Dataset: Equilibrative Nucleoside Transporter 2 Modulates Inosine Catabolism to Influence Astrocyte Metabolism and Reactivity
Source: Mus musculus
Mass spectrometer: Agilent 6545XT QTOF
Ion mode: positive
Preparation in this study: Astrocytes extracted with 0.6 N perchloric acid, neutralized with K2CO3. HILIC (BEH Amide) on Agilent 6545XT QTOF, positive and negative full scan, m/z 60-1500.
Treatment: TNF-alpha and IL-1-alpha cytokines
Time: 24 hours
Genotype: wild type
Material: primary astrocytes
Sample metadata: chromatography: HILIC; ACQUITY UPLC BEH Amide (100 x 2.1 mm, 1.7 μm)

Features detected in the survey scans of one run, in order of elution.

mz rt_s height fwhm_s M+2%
109.064 458 3.7e2 9 -
165.054 458 3.2e2 4 -
281.048 458 4.3e2 21 -
144.102 459 3.8e2 4 -
111.044 459 3.4e2 4 -
90.110 460 3.3e2 7 -
128.125 460 2.5e2 5 -
180.998 461 4.3e2 10 -
421.329 462 2.9e2 3 -
712.073 462 7.9e2 4 -
712.507 462 7.3e2 4 -
714.728 462 3.8e2 3 -
996.700 462 3.2e2 2 -
153.091 462 3.1e2 4 -
712.362 463 1.1e3 3 -
712.220 463 9.8e2 4 -
830.753 463 6.1e2 3 -
712.648 463 6.0e2 4 -
712.079 463 5.8e2 4 -
172.181 463 5.1e2 9 -
623.320 463 4.1e2 3 -
711.931 463 4.0e2 4 -
153.138 463 3.6e2 29 -
623.192 463 2.6e2 3 -
830.586 464 4.7e2 3 -
139.075 464 3.9e2 11 -
116.071 464 2.8e2 6 -
121.064 464 2.6e2 4 -
111.080 465 4.9e2 16 -
176.875 465 3.5e2 7 -
113.115 466 3.4e2 25 -
153.091 466 3.1e2 3 -
156.961 466 3.0e2 4 -
73.085 467 5.1e2 38 -
421.328 467 2.8e2 3 -
147.169 467 4.4e2 88 -
128.125 467 3.0e2 3 -
183.102 468 3.3e2 4 -
55.054 468 5.0e2 14 -
156.148 469 3.9e2 15 -
105.953 469 2.9e2 10 -
130.159 470 4.9e2 88 -
229.154 470 2.9e2 3 -
109.064 471 4.3e2 2 -
132.076 471 2.8e2 4 -
137.097 471 3.2e2 7 -
251.981 471 2.6e2 5 -
144.102 472 3.8e2 10 -
142.142 473 3.7e2 18 -
122.096 473 2.9e2 5 -
124.076 474 3.4e2 9 -
1071.959 475 3.3e2 3 -
206.653 475 6.4e2 15 -
100.075 475 2.9e2 8 -
180.998 476 3.7e2 5 -
144.102 476 4.2e2 23 -
119.087 476 2.7e2 3 -
139.075 477 4.3e2 39 -
200.094 478 5.4e2 13 -
714.391 478 3.1e2 4 -
218.185 479 4.9e2 48 -
129.102 479 2.6e2 4 -
124.076 479 2.7e2 3 -
857.870 480 4.2e2 18 -
1224.808 480 3.0e2 8 -
251.981 481 2.8e2 4 -
955.409 481 6.3e2 24 -
142.142 481 2.8e2 3 -
1071.209 482 6.4e2 17 -
956.850 482 6.1e2 20 -
1071.082 482 3.7e2 5 -
783.332 482 2.9e2 5 -
857.771 482 8.7e2 14 -
781.790 482 6.7e2 19 -
956.962 482 3.9e2 22 -
714.560 483 1.2e3 20 -
55.054 483 4.3e2 14 -
716.724 483 4.7e2 7 -
955.522 483 4.0e2 14 -
1073.956 483 3.6e2 3 -
1071.334 484 9.3e2 21 -
859.669 484 7.1e2 8 -
716.641 484 5.0e2 10 -
957.407 484 4.7e2 20 -
859.469 484 3.5e2 9 -
954.628 484 3.3e2 12 -
127.075 484 3.3e2 26 -
783.696 484 3.1e2 4 -
1076.330 484 2.9e2 10 -
955.075 484 1.0e3 21 -
781.518 484 8.2e2 22 -
1074.207 484 6.5e2 23 -
956.738 484 6.1e2 22 -
1074.082 484 5.5e2 15 -
956.628 484 4.3e2 21 -
137.096 484 3.9e2 17 -
959.290 484 2.9e2 5 -
116.071 484 2.8e2 3 -
857.969 484 2.4e2 4 -
857.170 485 8.1e2 14 -
952.187 485 7.6e2 22 -
716.475 485 5.7e2 15 -
783.423 485 4.1e2 5 -
783.515 485 3.9e2 8 -
128.070 485 2.6e2 10 -
781.700 485 7.6e2 21 -
957.072 485 4.0e2 13 -
857.571 486 1.4e3 16 -
1071.584 486 1.2e3 22 -
953.078 486 1.0e3 23 -
954.852 486 9.3e2 19 -
1071.836 486 8.3e2 23 -
953.189 486 7.7e2 7 -
714.476 486 7.7e2 25 -
781.336 486 4.6e2 10 -
1224.236 486 3.7e2 15 -
783.063 486 3.5e2 10 -
779.975 487 9.9e2 16 -
909.941 487 6.5e2 9 -
1074.332 487 6.2e2 26 -
714.810 487 1.4e3 22 -
857.470 487 1.4e3 20 -
1071.459 487 1.3e3 20 -
1071.710 487 1.1e3 22 -
955.297 487 8.1e2 17 -
781.426 487 7.1e2 19 -
957.183 487 4.7e2 21 -
1076.203 487 3.0e2 4 -
857.270 488 1.4e3 17 -
954.740 488 6.9e2 27 -
859.568 488 5.2e2 18 -
1074.708 488 3.4e2 3 -
857.671 488 1.1e3 15 -
781.610 488 8.6e2 11 -
1071.961 488 6.3e2 15 -
1224.379 488 4.9e2 15 -
1224.666 488 4.5e2 19 -
1072.087 488 4.2e2 21 -
714.894 489 1.1e3 14 -
779.246 489 6.8e2 21 -
819.149 489 5.0e2 4 -
714.392 489 4.2e2 10 -
819.346 489 2.5e2 3 -
859.768 489 5.5e2 18 -
910.163 489 5.0e2 9 -
115.076 489 4.8e2 77 -
780.158 489 3.6e2 6 -
910.052 490 6.6e2 8 -
910.274 490 5.1e2 7 -
165.054 490 3.0e2 4 -
1073.956 490 3.0e2 5 -
780.066 490 5.8e2 13 -
781.883 490 5.1e2 16 -
819.049 490 4.4e2 7 -
782.969 490 3.4e2 10 -
155.070 490 2.7e2 3 -
1224.524 491 4.7e2 17 -
909.830 491 4.5e2 9 -
304.898 491 3.5e2 12 -
959.181 491 3.1e2 7 -
954.628 491 3.6e2 3 -
1023.553 491 2.7e2 3 -
200.094 492 5.1e2 6 -
819.248 492 4.2e2 7 -
859.867 493 3.9e2 11 -
55.054 493 3.5e2 5 -
124.076 493 4.1e2 5 -
143.154 493 3.5e2 34 -
109.101 494 4.2e2 12 -
100.076 495 2.9e2 3 -
153.138 495 3.6e2 8 -
315.238 496 4.2e2 9 -
142.142 498 2.9e2 8 -
109.064 499 4.8e2 8 -
123.055 499 2.7e2 5 -
99.099 499 2.9e2 5 -
205.035 499 2.9e2 6 -
781.608 500 3.0e2 4 -
251.982 500 2.5e2 10 -
955.297 501 2.9e2 2 -
55.054 503 3.9e2 10 -
137.097 503 2.9e2 6 -
200.094 503 6.9e2 17 -
73.085 503 3.9e2 13 -
111.080 504 4.5e2 8 -
111.044 505 3.4e2 4 -
79.054 506 3.2e2 21 -
119.087 506 2.5e2 2 -
152.070 506 3.0e2 3 -
156.148 507 3.4e2 4 -
304.898 508 3.1e2 8 -
109.076 509 4.2e2 52 -
183.101 510 2.8e2 9 -
991.817 511 3.8e2 7 -
763.477 511 2.4e2 5 -
130.159 511 3.8e2 27 -
205.035 511 3.5e2 6 -
84.045 512 3.7e2 18 -
153.138 513 3.8e2 18 -
195.138 513 2.5e2 4 -
